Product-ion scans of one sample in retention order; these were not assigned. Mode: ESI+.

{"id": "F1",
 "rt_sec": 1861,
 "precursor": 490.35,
 "ions": [[205.158,43],[206.162,80],[207.164,47],[233.153,91],[234.157,148],[235.159,78],[251.163,88],[252.167,165],[253.170,85],[283.263,57],[309.279,56],[321.125,65],[322.128,78],[377.187,385],[378.190,999],[433.249,96],[434.252,775],[472.415,56],[473.356,49]]}

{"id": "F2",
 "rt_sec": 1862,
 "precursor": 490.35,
 "ions": [[378.279,54],[433.277,128],[434.295,548],[455.418,45],[472.410,147],[473.344,999]]}

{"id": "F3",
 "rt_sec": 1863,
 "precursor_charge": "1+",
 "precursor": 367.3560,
 "ions": [[95.085,636],[97.101,588],[99.080,186],[107.085,152],[109.101,968],[111.116,544],[121.101,248],[123.117,999],[125.132,239],[135.117,208],[137.132,538],[139.112,149],[149.132,207],[151.148,482],[163.148,269],[165.163,339],[177.163,156],[191.179,154],[311.164,255],[322.309,306],[339.230,185],[349.346,330]]}

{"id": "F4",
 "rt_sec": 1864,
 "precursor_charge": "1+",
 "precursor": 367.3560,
 "ions": [[109.129,47],[123.103,77],[151.166,47],[165.211,56],[311.234,109],[331.357,162],[340.414,45],[349.366,999]]}

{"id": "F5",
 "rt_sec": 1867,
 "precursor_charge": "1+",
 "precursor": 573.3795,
 "ions": [[286.307,141],[287.286,142],[461.404,116],[515.506,135],[517.270,66],[538.270,41],[555.344,999],[556.430,51]]}

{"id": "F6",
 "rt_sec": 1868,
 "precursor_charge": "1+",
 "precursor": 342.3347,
 "ions": [[81.073,66],[95.106,78],[97.111,86],[110.085,47],[123.135,65],[229.242,41],[268.294,153],[272.221,49],[286.285,294],[312.294,49],[314.316,522],[324.380,999],[325.303,106]]}

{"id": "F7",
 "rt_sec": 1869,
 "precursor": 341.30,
 "ions": [[81.083,156],[95.101,314],[97.135,271],[109.106,262],[111.149,158],[123.125,193],[137.113,148],[151.125,94],[153.199,43],[155.167,59],[165.191,57],[170.106,78],[179.176,58],[228.286,123],[249.275,126],[267.319,541],[285.307,999],[323.318,283]]}

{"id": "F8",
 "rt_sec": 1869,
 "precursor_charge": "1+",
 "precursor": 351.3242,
 "ions": [[95.085,475],[97.101,280],[109.101,627],[111.116,252],[113.059,479],[123.117,636],[137.096,183],[137.132,639],[141.091,285],[151.148,328],[155.106,272],[165.127,194],[165.164,228],[179.143,167],[179.179,164],[183.138,650],[197.154,169],[207.174,163],[249.221,142],[315.305,140],[333.314,443],[351.321,999]]}

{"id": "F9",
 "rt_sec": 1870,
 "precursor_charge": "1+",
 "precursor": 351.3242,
 "ions": [[109.085,78],[123.146,78],[137.146,73],[165.152,99],[179.129,57],[183.217,72],[193.206,57],[197.239,55],[207.169,145],[221.267,59],[225.172,74],[235.269,46],[239.212,88],[249.228,68],[253.245,70],[267.225,109],[275.317,55],[281.221,63],[295.351,63],[305.326,111],[315.340,178],[333.328,999]]}

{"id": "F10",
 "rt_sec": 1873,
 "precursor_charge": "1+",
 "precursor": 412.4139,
 "ions": [[245.246,51],[287.182,43],[298.354,67],[301.131,323],[352.401,232],[355.325,82],[356.245,498],[357.280,157],[366.287,68],[367.317,48],[371.401,63],[376.337,62],[377.427,71],[394.369,999],[395.312,913]]}

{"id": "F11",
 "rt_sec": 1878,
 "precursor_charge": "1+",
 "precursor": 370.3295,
 "ions": [[111.070,63],[129.036,337],[147.037,268],[241.133,281],[259.212,999],[352.380,60],[353.381,114]]}

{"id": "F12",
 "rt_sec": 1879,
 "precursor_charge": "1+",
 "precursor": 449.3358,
 "ions": [[109.144,47],[151.141,48],[165.193,47],[375.362,52],[389.442,126],[391.387,162],[393.243,103],[403.355,73],[413.393,109],[431.407,999],[432.358,52]]}

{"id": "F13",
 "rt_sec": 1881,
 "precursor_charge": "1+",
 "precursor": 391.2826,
 "ions": [[113.107,281],[149.044,999],[167.056,186],[261.126,131],[279.115,889],[373.357,143]]}

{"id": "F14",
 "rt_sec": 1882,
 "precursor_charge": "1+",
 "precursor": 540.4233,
 "ions": [[123.117,178],[283.263,92],[300.289,42],[340.320,999],[366.336,49],[540.424,324]]}

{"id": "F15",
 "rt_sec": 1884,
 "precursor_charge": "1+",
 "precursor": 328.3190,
 "ions": [[252.964,64],[267.217,50],[272.317,43],[298.333,999],[311.286,116]]}

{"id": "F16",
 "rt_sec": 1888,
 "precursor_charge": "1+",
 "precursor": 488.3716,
 "ions": [[109.101,53],[135.080,130],[139.075,51],[149.096,190],[149.132,71],[163.075,74],[163.112,57],[163.148,87],[165.163,76],[177.091,102],[181.086,72],[187.148,93],[191.143,166],[195.101,49],[195.137,116],[205.158,507],[209.153,176],[215.143,98],[233.153,999],[251.164,868],[345.206,107],[453.335,71]]}

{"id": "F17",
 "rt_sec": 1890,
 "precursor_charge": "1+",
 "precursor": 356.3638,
 "ions": [[97.101,46],[100.075,50],[102.055,71],[109.101,48],[234.157,53],[267.997,47],[270.315,139],[282.278,141],[285.010,80],[286.008,169],[287.009,58],[295.299,314],[296.287,43],[296.330,216],[300.166,104],[300.324,83],[310.310,46],[310.346,177],[314.341,181],[326.341,220],[328.355,69],[338.342,999]]}

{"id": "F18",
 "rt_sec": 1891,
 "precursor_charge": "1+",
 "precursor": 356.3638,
 "ions": [[296.321,57],[300.335,101],[310.290,171],[314.348,44],[324.309,66],[326.330,51],[338.381,999],[339.416,147]]}

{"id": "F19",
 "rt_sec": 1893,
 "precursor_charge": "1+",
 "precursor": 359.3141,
 "ions": [[122.060,999],[149.060,360],[150.062,244],[201.126,319],[202.130,378],[215.144,255],[216.146,328],[341.358,329]]}

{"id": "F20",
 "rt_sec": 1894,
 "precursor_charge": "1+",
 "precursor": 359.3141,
 "ions": [[341.408,42],[342.319,999],[343.299,98]]}

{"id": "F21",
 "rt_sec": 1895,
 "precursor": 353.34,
 "ions": [[95.085,88],[97.101,119],[109.101,239],[111.116,118],[121.101,61],[123.116,149],[125.096,71],[125.132,46],[127.111,38],[135.117,50],[137.132,74],[149.132,161],[151.148,107],[163.148,44],[165.163,36],[167.143,41],[177.164,28],[191.179,83],[277.289,28],[317.319,65],[335.331,81],[353.340,999]]}

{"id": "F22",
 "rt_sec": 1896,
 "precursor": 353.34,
 "ions": [[83.099,52],[95.082,94],[97.134,70],[109.086,114],[111.091,102],[123.041,151],[125.101,125],[137.083,82],[149.142,199],[151.145,111],[163.172,55],[165.167,63],[167.183,58],[177.160,58],[191.204,261],[205.240,63],[209.252,41],[233.199,64],[297.286,65],[317.338,470],[335.316,999],[336.341,233]]}

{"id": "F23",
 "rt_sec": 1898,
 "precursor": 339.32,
 "ions": [[81.083,59],[95.060,77],[109.143,59],[111.104,48],[135.141,41],[137.119,43],[283.321,80],[303.311,312],[321.328,999],[322.281,41]]}

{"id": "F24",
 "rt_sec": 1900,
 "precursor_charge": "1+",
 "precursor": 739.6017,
 "ions": [[227.131,61],[399.393,187],[455.339,72],[473.386,120],[554.534,62],[591.531,102],[605.494,91],[609.587,80],[623.636,95],[627.404,93],[641.587,102],[645.888,89],[648.000,123],[665.774,204],[679.517,167],[681.636,195],[686.498,72],[721.613,999],[722.647,137],[723.477,69],[728.514,85],[730.371,145]]}

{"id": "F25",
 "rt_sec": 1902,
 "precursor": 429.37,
 "ions": [[163.175,83],[191.224,87],[233.225,97],[261.242,92],[287.289,87],[303.197,123],[307.304,105],[311.256,126],[317.123,191],[331.264,109],[341.076,497],[342.280,97],[345.330,121],[359.219,148],[371.340,115],[372.406,101],[373.316,299],[383.393,104],[384.467,83],[397.437,89],[411.299,999],[412.267,270]]}

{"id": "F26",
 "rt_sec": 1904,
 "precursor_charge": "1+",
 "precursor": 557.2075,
 "ions": [[183.200,166],[339.971,137],[499.476,73],[500.407,77],[501.353,214],[538.628,141],[539.633,510],[540.257,999],[549.318,40]]}

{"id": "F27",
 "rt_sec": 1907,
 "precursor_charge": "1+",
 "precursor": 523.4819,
 "ions": [[151.083,49],[405.398,56],[449.431,61],[463.524,142],[465.379,156],[467.474,105],[477.398,99],[487.462,188],[488.255,43],[505.519,913],[506.421,999]]}

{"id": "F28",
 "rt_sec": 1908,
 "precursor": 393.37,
 "ions": [[95.064,54],[137.162,59],[149.011,88],[149.975,59],[151.137,135],[169.188,52],[193.172,67],[207.259,40],[249.255,63],[263.222,41],[280.213,43],[281.191,375],[335.343,662],[337.335,111],[351.317,110],[361.286,50],[375.374,999],[376.363,739]]}

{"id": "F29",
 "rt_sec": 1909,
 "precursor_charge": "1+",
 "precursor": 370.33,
 "ions": [[323.372,49],[324.373,161],[328.366,113],[334.354,218],[352.374,999],[353.298,87]]}

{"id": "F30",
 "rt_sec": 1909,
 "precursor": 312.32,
 "ions": [[97.101,638],[256.264,999]]}

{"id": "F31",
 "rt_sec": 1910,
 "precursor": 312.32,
 "ions": [[95.103,49],[183.157,41],[186.216,47],[195.227,45],[214.238,105],[224.284,44],[228.273,55],[239.246,51],[240.184,185],[242.301,129],[252.258,40],[256.321,289],[257.163,129],[267.329,85],[276.228,241],[277.297,84],[280.291,87],[283.288,117],[294.282,999],[295.276,277]]}

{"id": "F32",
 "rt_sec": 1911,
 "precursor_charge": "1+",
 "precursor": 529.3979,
 "ions": [[211.052,74],[267.114,157],[361.156,113],[417.218,999],[473.280,853]]}

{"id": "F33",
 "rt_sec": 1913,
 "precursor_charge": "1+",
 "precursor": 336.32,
 "ions": [[198.190,45],[212.150,68],[226.235,52],[240.229,45],[252.261,51],[301.307,362],[318.373,59],[319.304,999]]}

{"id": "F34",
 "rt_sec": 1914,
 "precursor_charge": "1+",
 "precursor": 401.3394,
 "ions": [[163.105,47],[175.118,73],[215.200,41],[219.241,55],[247.173,42],[253.200,48],[257.202,55],[271.149,80],[275.203,47],[345.302,54],[355.351,72],[365.313,618],[383.325,999],[384.224,147],[401.341,377]]}

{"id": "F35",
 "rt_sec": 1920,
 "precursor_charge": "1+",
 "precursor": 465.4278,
 "ions": [[95.085,234],[97.101,191],[109.101,536],[111.080,116],[111.116,198],[121.101,97],[123.117,358],[125.132,92],[135.117,70],[137.096,69],[137.132,216],[139.112,92],[149.132,119],[151.148,389],[163.148,150],[165.164,100],[177.164,98],[191.179,124],[193.195,72],[205.195,86],[429.408,175],[447.419,999]]}

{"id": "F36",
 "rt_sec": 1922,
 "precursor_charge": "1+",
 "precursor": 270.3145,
 "ions": [[57.021,999],[109.135,97],[123.126,90],[126.920,322],[164.197,151],[168.213,66],[169.207,133],[172.161,49],[196.025,74],[210.178,143],[212.239,65],[224.232,136],[227.270,75],[234.251,594],[238.246,99],[243.277,55],[253.301,488]]}

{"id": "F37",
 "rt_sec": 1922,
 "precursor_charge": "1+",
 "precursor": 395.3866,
 "ions": [[95.085,480],[97.101,650],[109.101,999],[111.116,715],[121.101,98],[123.117,858],[125.132,246],[127.111,246],[135.117,120],[137.132,504],[149.132,259],[151.148,968],[163.148,142],[165.163,353],[167.143,96],[169.159,84],[177.163,150],[179.179,110],[191.179,303],[193.195,160],[233.226,120],[377.377,102]]}

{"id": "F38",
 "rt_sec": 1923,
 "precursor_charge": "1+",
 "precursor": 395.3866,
 "ions": [[95.101,117],[97.103,91],[109.097,193],[111.111,120],[123.108,198],[125.128,105],[137.150,141],[151.136,403],[165.175,183],[179.196,69],[191.178,122],[207.195,64],[233.233,129],[235.259,75],[253.279,64],[293.312,71],[335.341,91],[339.283,82],[351.379,139],[354.434,76],[359.413,268],[377.363,999]]}

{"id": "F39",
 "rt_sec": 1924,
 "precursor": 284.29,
 "ions": [[96.946,68],[131.131,60],[135.126,122],[176.994,61],[185.173,75],[200.174,233],[201.110,71],[210.071,59],[220.028,68],[226.172,91],[226.946,64],[228.159,219],[233.066,117],[238.197,311],[239.211,178],[248.233,348],[249.127,212],[252.206,100],[255.189,128],[266.264,999],[267.262,642],[276.184,86]]}

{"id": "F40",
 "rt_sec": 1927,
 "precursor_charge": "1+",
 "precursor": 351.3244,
 "ions": [[95.085,649],[97.101,393],[109.101,795],[111.117,339],[113.059,362],[123.117,849],[137.096,222],[137.132,999],[141.091,281],[151.148,433],[155.106,205],[165.127,250],[165.163,324],[179.143,223],[179.179,322],[183.138,799],[197.153,179],[207.174,226],[221.190,202],[249.221,216],[333.315,578],[351.322,856]]}

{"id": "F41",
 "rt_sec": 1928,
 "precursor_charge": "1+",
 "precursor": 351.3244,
 "ions": [[109.128,59],[123.104,87],[137.146,71],[179.152,61],[183.165,77],[193.197,49],[197.160,69],[207.171,137],[211.237,65],[221.199,77],[225.180,98],[235.208,44],[239.185,100],[249.258,76],[253.220,124],[267.207,152],[281.346,81],[295.222,68],[305.367,124],[315.334,156],[333.337,999]]}

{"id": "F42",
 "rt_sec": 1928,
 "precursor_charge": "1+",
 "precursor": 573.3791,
 "ions": [[102.127,876],[109.101,622],[135.117,479],[189.808,364],[245.918,302],[270.313,662],[271.317,619],[286.311,463],[287.312,567],[288.318,450],[293.134,310],[396.364,329],[425.477,312],[446.351,313],[457.283,425],[461.348,892],[489.292,371],[499.293,999],[501.835,307],[515.439,518],[521.062,303],[555.353,392]]}

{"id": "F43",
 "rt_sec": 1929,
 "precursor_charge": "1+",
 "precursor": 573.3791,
 "ions": [[286.321,42],[461.387,52],[515.513,115],[517.356,98],[555.375,999],[556.340,107]]}

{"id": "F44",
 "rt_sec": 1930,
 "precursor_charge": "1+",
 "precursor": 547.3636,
 "ions": [[475.329,75],[487.481,56],[489.386,117],[491.290,132],[511.439,74],[528.764,85],[529.502,521],[530.416,999]]}

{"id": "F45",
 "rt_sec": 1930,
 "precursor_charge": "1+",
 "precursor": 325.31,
 "ions": [[95.085,115],[97.064,22],[97.101,102],[107.085,27],[109.101,101],[111.080,21],[111.117,58],[121.101,55],[123.117,71],[125.096,25],[125.132,25],[135.080,24],[135.117,73],[137.132,46],[139.111,24],[149.132,56],[163.148,41],[177.164,25],[282.314,22],[289.288,89],[307.299,338],[325.307,999]]}

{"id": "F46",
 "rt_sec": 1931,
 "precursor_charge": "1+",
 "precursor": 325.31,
 "ions": [[69.079,120],[83.086,42],[111.138,49],[123.117,66],[135.099,67],[137.172,55],[149.152,65],[163.181,52],[241.246,60],[255.246,44],[267.275,65],[269.240,78],[280.138,44],[283.283,57],[289.293,321],[293.306,70],[307.317,999],[308.325,66]]}

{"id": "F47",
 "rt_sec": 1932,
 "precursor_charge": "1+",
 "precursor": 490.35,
 "ions": [[265.062,63],[266.065,58],[321.124,308],[322.127,424],[377.187,373],[378.190,999],[434.252,133]]}

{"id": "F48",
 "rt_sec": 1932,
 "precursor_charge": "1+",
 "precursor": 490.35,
 "ions": [[378.255,79],[433.375,219],[434.297,999],[472.731,93],[473.371,425]]}

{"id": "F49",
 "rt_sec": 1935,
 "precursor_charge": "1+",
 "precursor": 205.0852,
 "ions": [[121.162,53],[135.162,184],[147.187,42],[149.102,999],[163.109,161],[177.175,44],[187.187,144]]}

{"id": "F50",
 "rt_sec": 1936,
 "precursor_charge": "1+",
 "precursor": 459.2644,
 "ions": [[212.237,62],[291.078,52],[339.325,78],[347.140,409],[366.409,170],[367.412,45],[403.203,999],[459.263,94]]}

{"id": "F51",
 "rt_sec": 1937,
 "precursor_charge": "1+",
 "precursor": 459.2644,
 "ions": [[403.189,999],[441.392,58]]}

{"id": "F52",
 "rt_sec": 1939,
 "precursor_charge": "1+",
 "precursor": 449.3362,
 "ions": [[123.086,101],[151.197,67],[165.123,47],[193.159,58],[375.378,47],[389.458,109],[391.344,183],[393.060,181],[403.422,57],[413.394,121],[421.387,43],[431.387,999]]}

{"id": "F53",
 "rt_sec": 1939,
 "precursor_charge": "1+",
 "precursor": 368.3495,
 "ions": [[95.085,128],[97.101,90],[102.091,82],[106.086,45],[109.101,110],[111.117,76],[123.116,117],[137.133,69],[256.299,46],[270.315,70],[282.315,333],[298.310,898],[309.315,478],[310.309,311],[311.294,64],[322.312,77],[322.345,130],[323.331,409],[326.341,105],[337.309,163],[340.357,745],[350.340,999]]}

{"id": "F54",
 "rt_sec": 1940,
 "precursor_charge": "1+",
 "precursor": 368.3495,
 "ions": [[298.347,141],[309.318,67],[310.345,82],[326.359,43],[337.315,146],[340.407,338],[350.367,999],[351.309,44]]}

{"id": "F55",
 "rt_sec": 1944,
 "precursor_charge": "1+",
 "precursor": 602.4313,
 "ions": [[319.362,47],[348.379,42],[364.414,40],[489.490,60],[490.346,56],[515.369,999],[527.524,61],[539.506,47],[542.390,49],[544.500,87],[545.598,62],[546.412,91],[557.463,143],[567.136,176],[583.667,147],[584.562,567],[585.452,457],[593.700,126]]}

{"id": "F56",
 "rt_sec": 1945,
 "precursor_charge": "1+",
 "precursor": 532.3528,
 "ions": [[292.202,78],[293.206,71],[363.166,123],[364.171,239],[378.190,56],[419.196,353],[420.200,999],[434.253,45],[476.261,348],[513.419,53]]}

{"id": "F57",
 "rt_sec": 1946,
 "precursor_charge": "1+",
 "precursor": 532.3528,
 "ions": [[420.308,89],[475.328,182],[476.270,999],[514.386,265],[515.405,97]]}

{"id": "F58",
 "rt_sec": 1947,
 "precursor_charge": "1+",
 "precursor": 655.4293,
 "ions": [[255.277,41],[270.279,83],[525.315,55],[595.524,49],[597.531,133],[599.447,114],[637.539,347],[638.364,999]]}

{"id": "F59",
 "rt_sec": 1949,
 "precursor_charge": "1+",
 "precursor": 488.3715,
 "ions": [[109.101,104],[135.080,163],[135.117,69],[139.075,69],[149.096,86],[149.132,80],[163.148,151],[165.163,156],[177.091,117],[181.085,81],[187.148,98],[191.143,184],[195.137,168],[205.158,551],[207.138,67],[209.153,394],[215.143,143],[233.153,979],[251.164,999],[345.206,275],[376.203,102],[453.335,102]]}

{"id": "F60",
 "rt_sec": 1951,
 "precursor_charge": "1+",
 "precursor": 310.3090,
 "ions": [[111.136,57],[142.164,56],[156.147,70],[170.192,79],[212.237,251],[226.204,272],[240.218,308],[254.248,268],[268.255,57],[275.246,566],[292.247,114],[293.300,999]]}

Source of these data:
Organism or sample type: Homo sapiens
Mass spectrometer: LTQ Orbitrap Velos
Study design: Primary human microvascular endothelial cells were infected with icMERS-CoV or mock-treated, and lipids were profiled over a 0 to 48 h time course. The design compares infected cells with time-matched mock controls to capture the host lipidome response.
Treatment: mock infection
Method: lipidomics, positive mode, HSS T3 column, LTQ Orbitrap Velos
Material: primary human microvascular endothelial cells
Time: 24 h
Extract: MPLEx chloroform phase (lipids)
Title: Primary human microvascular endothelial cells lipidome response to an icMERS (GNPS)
